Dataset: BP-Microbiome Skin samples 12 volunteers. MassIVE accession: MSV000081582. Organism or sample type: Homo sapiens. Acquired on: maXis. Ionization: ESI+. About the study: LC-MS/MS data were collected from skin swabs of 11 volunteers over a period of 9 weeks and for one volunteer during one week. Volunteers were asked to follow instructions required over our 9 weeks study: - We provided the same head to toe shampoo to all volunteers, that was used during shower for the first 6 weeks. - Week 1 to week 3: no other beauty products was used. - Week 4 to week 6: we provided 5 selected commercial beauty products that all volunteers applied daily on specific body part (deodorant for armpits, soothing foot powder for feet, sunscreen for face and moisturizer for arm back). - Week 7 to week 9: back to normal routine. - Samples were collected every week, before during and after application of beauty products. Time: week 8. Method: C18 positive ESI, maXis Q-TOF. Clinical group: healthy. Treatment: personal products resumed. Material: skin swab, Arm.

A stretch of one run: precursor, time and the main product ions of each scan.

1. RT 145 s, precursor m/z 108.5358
{"mzs": [87.0074, 88.4131, 89.5052, 97.5162, 98.0141, 98.5138],
 "intensities": [23, 18, 58, 48, 28, 100]}

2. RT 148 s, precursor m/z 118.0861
{"mzs": [80.9439, 118.0876],
 "intensities": [13, 100]}

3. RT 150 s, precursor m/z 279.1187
{"mzs": [105.0685, 120.0802, 123.0499, 123.0829, 124.0863, 134.1017, 141.0921, 149.0236, 155.1127, 162.0669, 169.0831, 177.1385, 179.0858, 185.0783, 188.7965, 189.1435, 218.1051, 220.0943, 220.9297, 225.1096, 225.1535, 233.1680, 236.9656, 243.1238, 243.1564, 244.1277, 254.9993, 261.0568, 261.1049, 261.1323, 261.3042, 276.2027, 279.1196],
 "intensities": [42, 63, 56, 38, 53, 34, 39, 34, 30, 34, 25, 50, 40, 43, 5, 31, 38, 27, 24, 30, 34, 16, 24, 100, 32, 25, 34, 26, 37, 34, 17, 43, 48]}

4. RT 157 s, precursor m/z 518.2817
{"mzs": [86.0957, 101.1085, 110.0701, 129.1000, 143.0826, 147.0523, 168.9771, 171.0768, 171.1184, 181.1000, 187.1094, 189.0970, 230.1483, 236.8340, 253.0918, 287.1724, 296.2306, 297.1859, 317.2073, 330.9523, 343.1489, 349.1553, 352.1557, 387.1326, 397.2383, 398.1660, 429.1884, 437.1820, 441.2440, 498.4888, 507.4813, 508.6833, 512.6050, 512.9414, 513.2938, 518.2858],
 "intensities": [31, 51, 35, 42, 40, 33, 35, 42, 31, 42, 65, 29, 33, 29, 39, 32, 30, 46, 31, 48, 29, 28, 43, 29, 29, 29, 33, 33, 29, 38, 51, 29, 48, 48, 41, 100]}

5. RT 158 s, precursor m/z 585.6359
{"mzs": [84.0439, 86.0975, 104.0500, 140.0385, 171.0793, 185.1620, 186.1236, 189.0778, 221.0774, 222.0805, 229.1120, 237.1399, 251.1221, 255.1293, 279.1208, 280.1314, 282.0979, 288.1163, 321.1102, 334.1859, 353.1672, 361.1657, 365.2023, 387.8643, 391.2386, 415.1380, 433.2338, 439.1584, 450.9300, 480.2665, 481.7412, 491.1007, 512.3123, 551.6362, 579.6232, 585.6372],
 "intensities": [31, 26, 27, 28, 23, 23, 29, 24, 23, 38, 23, 24, 24, 26, 32, 23, 23, 23, 23, 31, 24, 27, 25, 23, 35, 26, 36, 23, 25, 24, 27, 27, 25, 25, 24, 100]}

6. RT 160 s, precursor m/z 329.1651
{"mzs": [95.0513, 123.0873, 131.0528, 133.0516, 137.0528, 149.0584, 165.0924, 173.0585, 174.9912, 175.0412, 181.0892, 190.8753, 219.0749, 226.9236, 233.1102, 244.9980, 254.2188, 258.1451, 266.0427, 269.1333, 275.1232, 285.1747, 285.8263, 287.0685, 287.1082, 290.0632, 293.1796, 295.1195, 295.1878, 296.2271, 299.0909, 305.9368, 311.1922, 327.0831, 327.1479, 329.1681],
 "intensities": [31, 20, 37, 41, 34, 42, 39, 36, 26, 27, 36, 38, 33, 21, 36, 42, 40, 31, 31, 100, 34, 39, 45, 27, 38, 39, 36, 25, 28, 28, 27, 20, 36, 22, 33, 34]}

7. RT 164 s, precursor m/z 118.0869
{"mzs": [99.9941, 118.0871],
 "intensities": [7, 100]}

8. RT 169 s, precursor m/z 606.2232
{"mzs": [114.1066, 149.0575, 156.1765, 181.0464, 185.0376, 194.0910, 197.0825, 239.0909, 251.1283, 260.0650, 269.0308, 279.1407, 291.1000, 299.1492, 307.1444, 315.1604, 321.0103, 333.1219, 364.1980, 369.1543, 381.1556, 391.1480, 429.3117, 455.1400, 459.1225, 519.2467, 525.1932, 561.2067, 567.2462, 568.2551, 580.7626, 583.1268, 590.2290, 593.0045, 603.3507, 606.2230],
 "intensities": [91, 78, 49, 69, 79, 60, 93, 72, 63, 75, 67, 85, 84, 61, 70, 97, 64, 72, 66, 69, 58, 66, 100, 52, 60, 55, 67, 78, 84, 55, 58, 57, 98, 61, 78, 78]}

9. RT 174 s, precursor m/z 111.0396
{"mzs": [74.9719, 87.0038, 88.0229, 99.0106],
 "intensities": [32, 100, 79, 84]}

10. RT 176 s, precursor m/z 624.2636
{"mzs": [137.0599, 140.0668, 165.0542, 181.0491, 197.0789, 198.0802, 209.0759, 237.0910, 245.0790, 265.0806, 288.0084, 303.3796, 306.1490, 325.1447, 327.0869, 331.1187, 340.1249, 350.8922, 352.9731, 353.0628, 357.0483, 367.1406, 367.1710, 399.0868, 415.0815, 415.2273, 417.0278, 475.1354, 489.1952, 505.1206, 521.9958, 522.2183, 529.1417, 549.3323, 566.0966, 622.0224],
 "intensities": [55, 100, 44, 95, 63, 36, 37, 46, 38, 43, 57, 45, 36, 49, 39, 35, 36, 35, 44, 49, 38, 42, 37, 46, 55, 52, 37, 55, 36, 42, 47, 36, 46, 45, 44, 75]}

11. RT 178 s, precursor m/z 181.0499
{"mzs": [100.1115, 101.0265, 113.9581, 121.0994, 138.0437, 157.9755, 159.9706, 163.0909, 163.1192, 168.0455, 171.0559, 181.0515],
 "intensities": [17, 25, 16, 8, 18, 24, 12, 19, 28, 21, 24, 100]}

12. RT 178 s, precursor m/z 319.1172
{"mzs": [99.0442, 111.0776, 144.0950, 149.0583, 151.0415, 153.0916, 155.0656, 159.0918, 159.1194, 160.0712, 163.0757, 165.0950, 177.0564, 178.0567, 181.0430, 181.0839, 193.0871, 205.1279, 209.0902, 209.1103, 219.1250, 221.0981, 241.0345, 241.0852, 243.0912, 245.8327, 247.1404, 260.0908, 260.1805, 265.1453, 273.1254, 274.1547, 283.1574, 301.1104, 302.1032, 303.1061],
 "intensities": [48, 55, 50, 77, 65, 25, 25, 52, 49, 28, 30, 81, 100, 45, 56, 40, 29, 25, 41, 40, 44, 13, 52, 40, 44, 36, 28, 41, 25, 56, 33, 29, 40, 77, 40, 51]}

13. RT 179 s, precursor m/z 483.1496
{"mzs": [129.1007, 137.0563, 154.0499, 181.0480, 184.0682, 211.1333, 223.1573, 233.1255, 243.1193, 249.0756, 256.0925, 262.1725, 263.1423, 267.1984, 269.1680, 285.1373, 298.8917, 303.0959, 307.1621, 313.0929, 315.0619, 317.0551, 325.0803, 353.0143, 355.1690, 381.0278, 384.0723, 406.1791, 407.1292, 421.2647, 427.1976, 433.1430, 445.0481, 464.3514, 465.3929, 481.1342],
 "intensities": [37, 46, 45, 100, 35, 38, 45, 35, 34, 35, 39, 34, 38, 29, 38, 32, 26, 30, 29, 33, 34, 50, 34, 41, 48, 28, 27, 48, 30, 37, 48, 24, 34, 25, 50, 23]}

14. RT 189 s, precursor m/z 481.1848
{"mzs": [96.0189, 108.0563, 137.0595, 139.0663, 155.0310, 169.0934, 179.1044, 181.0518, 222.0717, 253.0095, 253.1171, 258.0654, 258.9667, 263.1971, 265.1486, 265.8223, 266.1011, 273.0138, 278.0989, 281.1472, 284.7217, 285.1128, 286.1323, 295.0821, 297.1128, 297.1551, 307.0750, 331.0391, 372.1129, 416.2041, 421.2238, 433.1552, 433.1632, 446.1390, 479.2086, 479.2506],
 "intensities": [58, 36, 100, 29, 29, 35, 35, 33, 31, 30, 44, 33, 33, 35, 27, 33, 33, 33, 30, 27, 35, 61, 39, 31, 42, 40, 33, 27, 50, 28, 35, 29, 29, 27, 37, 30]}

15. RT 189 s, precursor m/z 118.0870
{"mzs": [94.7163, 118.0865],
 "intensities": [11, 100]}

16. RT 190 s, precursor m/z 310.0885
{"mzs": [127.1117, 168.0971, 175.0018, 183.0824, 193.0374, 195.1033, 209.0931, 211.0755, 211.0957, 220.0176, 231.0811, 232.9282, 234.1069, 236.0637, 238.1114, 240.1095, 245.0960, 249.1446, 251.1537, 255.1770, 258.0750, 263.0681, 263.1003, 263.1309, 265.0774, 265.1227, 265.1874, 269.2560, 273.0959, 291.0999, 291.1952, 292.1056, 293.0724, 293.1005, 296.0595, 310.0902],
 "intensities": [40, 53, 39, 52, 39, 30, 23, 67, 26, 33, 58, 49, 27, 52, 44, 32, 65, 44, 35, 40, 29, 38, 100, 56, 38, 56, 43, 30, 45, 66, 36, 46, 50, 43, 46, 51]}

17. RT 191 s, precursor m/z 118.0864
{"mzs": [78.0109, 118.0868],
 "intensities": [27, 100]}

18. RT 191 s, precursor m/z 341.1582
{"mzs": [102.0723, 109.0650, 116.0645, 123.1204, 145.0966, 147.1126, 159.0793, 163.0763, 169.0495, 173.0220, 181.0464, 197.0799, 202.1550, 203.1228, 211.0698, 216.8533, 225.0769, 244.0904, 276.9664, 279.0546, 281.1073, 283.0404, 286.0921, 291.1026, 304.1523, 307.1273, 322.0729, 323.1977, 325.1233, 325.1806, 339.1687, 339.3408, 341.1552],
 "intensities": [19, 19, 20, 17, 18, 5, 14, 33, 12, 16, 18, 13, 16, 17, 15, 13, 13, 5, 2, 11, 17, 18, 6, 23, 15, 12, 15, 20, 13, 14, 16, 18, 100]}

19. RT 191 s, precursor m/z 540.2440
{"mzs": [117.0904, 132.0767, 140.1045, 153.0596, 163.0768, 166.0979, 167.0703, 175.0755, 177.0947, 178.0992, 179.0912, 181.0518, 181.0840, 182.0510, 189.0947, 213.2443, 221.1180, 227.1035, 253.1140, 265.0192, 265.0548, 269.0506, 277.1550, 288.1333, 307.2144, 313.1397, 331.1613, 343.0990, 351.1194, 365.0790, 456.3031, 507.4940, 537.1930, 537.9535, 537.9996, 538.2855],
 "intensities": [38, 29, 28, 37, 49, 28, 29, 30, 91, 32, 33, 29, 34, 27, 33, 44, 100, 33, 24, 26, 33, 36, 27, 36, 36, 33, 37, 47, 37, 24, 28, 36, 32, 32, 34, 26]}

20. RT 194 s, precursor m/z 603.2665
{"mzs": [160.9729, 167.0686, 171.0300, 181.0920, 183.0636, 189.2146, 206.0458, 207.0372, 230.1426, 235.0965, 258.0431, 263.0855, 263.1197, 265.1065, 267.0554, 295.9638, 308.1559, 355.2064, 377.3040, 380.0738, 397.0838, 397.1313, 399.1463, 413.2650, 415.1634, 416.1595, 430.2640, 433.1553, 434.1737, 440.1298, 473.1529, 505.2055, 541.9445, 555.1766, 559.2780, 595.3599],
 "intensities": [37, 62, 33, 37, 32, 22, 23, 30, 31, 31, 23, 31, 21, 23, 27, 26, 23, 24, 20, 20, 27, 22, 25, 23, 100, 29, 23, 25, 29, 21, 23, 27, 28, 21, 25, 24]}

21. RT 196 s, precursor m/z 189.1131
{"mzs": [94.0713, 97.1020, 99.0819, 107.0873, 117.9568, 125.0954, 127.0782, 155.1078, 163.9655, 164.9700, 171.0981, 172.1029, 189.1096],
 "intensities": [25, 33, 41, 21, 20, 28, 25, 23, 28, 16, 45, 23, 100]}

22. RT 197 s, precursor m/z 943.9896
{"mzs": [181.0493, 232.0917, 249.0726, 276.1367, 284.1151, 323.2299, 359.1175, 361.1660, 373.1017, 391.2114, 394.9280, 399.1267, 432.0640, 486.9556, 505.2057, 522.1141, 526.7896, 553.1646, 579.1404, 598.1915, 607.2103, 686.2303, 691.0767, 693.0745, 701.0364, 708.1918, 767.6187, 772.1803, 775.2271, 811.0839, 853.0325, 855.9962, 935.2569, 941.3219, 942.4811, 943.9908],
 "intensities": [31, 21, 24, 32, 27, 28, 26, 24, 28, 26, 25, 20, 31, 28, 29, 19, 25, 24, 20, 22, 24, 23, 27, 35, 20, 23, 31, 21, 24, 32, 24, 30, 34, 22, 20, 100]}

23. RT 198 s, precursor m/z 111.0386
{"mzs": [79.0150, 87.0038, 96.0132, 99.0285, 100.0260, 105.0155],
 "intensities": [100, 28, 68, 19, 64, 56]}

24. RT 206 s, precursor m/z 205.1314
{"mzs": [111.0358, 118.9911, 166.0773, 171.1054, 178.1188, 186.9355, 186.9953, 205.1340],
 "intensities": [28, 32, 28, 42, 38, 42, 23, 100]}

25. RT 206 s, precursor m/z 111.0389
{"mzs": [88.0229, 90.5285, 98.5116, 99.5316, 100.4201, 108.4742, 111.0421],
 "intensities": [48, 41, 100, 83, 10, 38, 40]}

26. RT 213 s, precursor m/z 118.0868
{"mzs": [100.0220, 118.0883],
 "intensities": [21, 100]}

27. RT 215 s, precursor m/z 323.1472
{"mzs": [105.0704, 125.0936, 167.1036, 201.0907, 202.9103, 205.0795, 227.9940, 233.1496, 251.1221, 277.0986, 289.1261, 294.8464, 299.0874, 306.2101, 307.1306, 307.2072, 323.1458],
 "intensities": [8, 12, 11, 14, 2, 13, 5, 10, 8, 10, 11, 7, 17, 17, 11, 8, 100]}

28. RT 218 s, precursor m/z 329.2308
{"mzs": [89.0835, 133.0607, 140.1020, 149.0573, 155.1076, 166.9751, 167.1318, 171.1104, 192.1186, 195.0782, 198.0632, 210.0686, 211.0783, 223.1363, 227.0973, 253.0814, 261.0373, 267.1657, 275.1891, 279.1506, 284.1013, 287.1351, 293.2203, 294.3140, 295.1912, 295.2151, 311.1675, 313.1801, 313.8700, 321.1920, 327.0866, 327.2270],
 "intensities": [4, 30, 32, 100, 25, 4, 34, 34, 23, 11, 36, 52, 24, 40, 7, 25, 19, 31, 17, 22, 27, 28, 41, 8, 36, 14, 31, 31, 30, 23, 27, 24]}

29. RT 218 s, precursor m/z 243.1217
{"mzs": [99.0106, 122.0683, 125.0958, 127.0399, 139.0757, 147.0836, 154.1263, 155.1027, 183.1496, 189.0915, 191.1363, 197.1272, 200.1616, 205.2020, 225.1125, 225.1633],
 "intensities": [40, 46, 44, 35, 55, 37, 55, 42, 41, 19, 43, 54, 31, 43, 100, 30]}

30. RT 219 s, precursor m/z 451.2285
{"mzs": [116.0858, 125.0983, 129.0555, 133.0356, 139.0780, 191.1060, 213.1194, 217.1021, 225.0827, 241.1024, 249.1602, 267.1560, 277.1019, 313.1768, 319.0474, 331.2235, 333.1982, 337.1470, 343.1193, 350.1998, 353.2159, 364.2209, 390.2287, 391.2111, 409.1048, 412.8528, 413.3255, 415.1948, 417.2104, 430.1691, 432.1587, 432.2661, 433.1635, 449.1672, 449.2090, 449.2473],
 "intensities": [85, 100, 48, 57, 72, 80, 56, 60, 46, 51, 59, 80, 44, 43, 43, 72, 52, 44, 85, 44, 42, 33, 65, 40, 47, 54, 56, 60, 52, 44, 74, 49, 63, 54, 62, 54]}

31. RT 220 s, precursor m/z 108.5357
{"mzs": [97.0268, 97.7212, 97.9336, 98.0162, 98.5103, 98.7833],
 "intensities": [44, 15, 14, 36, 100, 14]}

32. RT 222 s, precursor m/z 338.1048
{"mzs": [91.0532, 101.0605, 107.0481, 147.0258, 149.1376, 151.1839, 170.0823, 239.0971, 267.0878, 302.1136, 305.2695, 315.0828, 317.1143, 317.2036, 318.1146, 321.1600, 321.1956, 322.9652, 324.1166, 338.1067],
 "intensities": [26, 30, 39, 35, 29, 7, 32, 32, 35, 21, 24, 24, 100, 34, 45, 23, 23, 35, 38, 37]}

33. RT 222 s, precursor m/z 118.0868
{"mzs": [118.0865, 118.4019],
 "intensities": [100, 4]}

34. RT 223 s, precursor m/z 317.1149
{"mzs": [97.0267, 107.0488, 108.0521, 115.0429, 125.1336, 135.0725, 149.0610, 152.0650, 176.0394, 176.1106, 183.1037, 185.0078, 185.0808, 187.0386, 201.0022, 205.0538, 240.1771, 249.0307, 249.0691, 251.0936, 257.2483, 263.1001, 265.0934, 267.0422, 269.1155, 279.1307, 281.2503, 283.1405, 288.0014, 299.2558, 302.0547, 309.0391],
 "intensities": [44, 100, 29, 60, 60, 14, 63, 42, 44, 36, 33, 58, 37, 37, 40, 40, 36, 33, 13, 32, 42, 33, 44, 32, 29, 27, 26, 40, 40, 33, 29, 32]}

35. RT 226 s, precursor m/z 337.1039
{"mzs": [131.0869, 141.0543, 223.1275, 235.1726, 281.1071, 295.0342, 321.0924, 321.2919, 321.3239, 333.0386, 333.2273, 335.1836],
 "intensities": [65, 65, 54, 36, 32, 75, 35, 75, 74, 8, 43, 100]}

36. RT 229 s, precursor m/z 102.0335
{"mzs": [79.0150, 88.0219, 94.8750, 97.0306],
 "intensities": [58, 96, 8, 100]}

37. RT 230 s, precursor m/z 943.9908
{"mzs": [120.0799, 125.0313, 155.0681, 199.0774, 216.0665, 283.1707, 299.2112, 308.1104, 315.0829, 338.1113, 341.1337, 347.2050, 353.1187, 358.1459, 385.1208, 488.9444, 489.1982, 491.2284, 493.0454, 494.1849, 496.1932, 519.0339, 523.9231, 602.2430, 607.9741, 656.2258, 675.2238, 693.2780, 700.2517, 711.2576, 712.2599, 731.3154, 747.2115, 869.2138, 907.4695, 943.9874],
 "intensities": [27, 26, 31, 34, 23, 21, 25, 23, 23, 28, 21, 25, 29, 21, 22, 36, 22, 35, 26, 22, 30, 27, 28, 30, 32, 31, 21, 26, 23, 23, 23, 32, 25, 26, 22, 100]}

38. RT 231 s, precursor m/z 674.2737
{"mzs": [93.0674, 121.0360, 125.0581, 154.0622, 170.9026, 181.0516, 199.0625, 233.0738, 299.1150, 299.1631, 325.1626, 329.1357, 343.0932, 344.1106, 365.1967, 379.2177, 385.9366, 387.1678, 393.1914, 409.2818, 415.1543, 422.2525, 465.0197, 472.1328, 499.2180, 507.1868, 518.2056, 541.3105, 567.2938, 568.3312, 582.2538, 598.1132, 643.4102, 655.2281, 657.3555, 663.5078],
 "intensities": [28, 38, 41, 37, 31, 71, 100, 32, 43, 43, 43, 37, 50, 28, 37, 38, 23, 45, 21, 32, 24, 29, 23, 20, 37, 22, 23, 20, 22, 27, 43, 21, 21, 28, 30, 42]}

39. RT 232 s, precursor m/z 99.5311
{"mzs": [79.0170, 88.0229, 97.0256],
 "intensities": [48, 100, 35]}

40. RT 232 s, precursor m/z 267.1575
{"mzs": [115.0749, 123.0829, 135.0772, 147.1174, 192.1050, 209.1075, 222.9554, 230.0820, 231.1325, 239.0664, 251.1600, 267.1584],
 "intensities": [22, 36, 37, 36, 26, 35, 38, 38, 38, 23, 36, 100]}
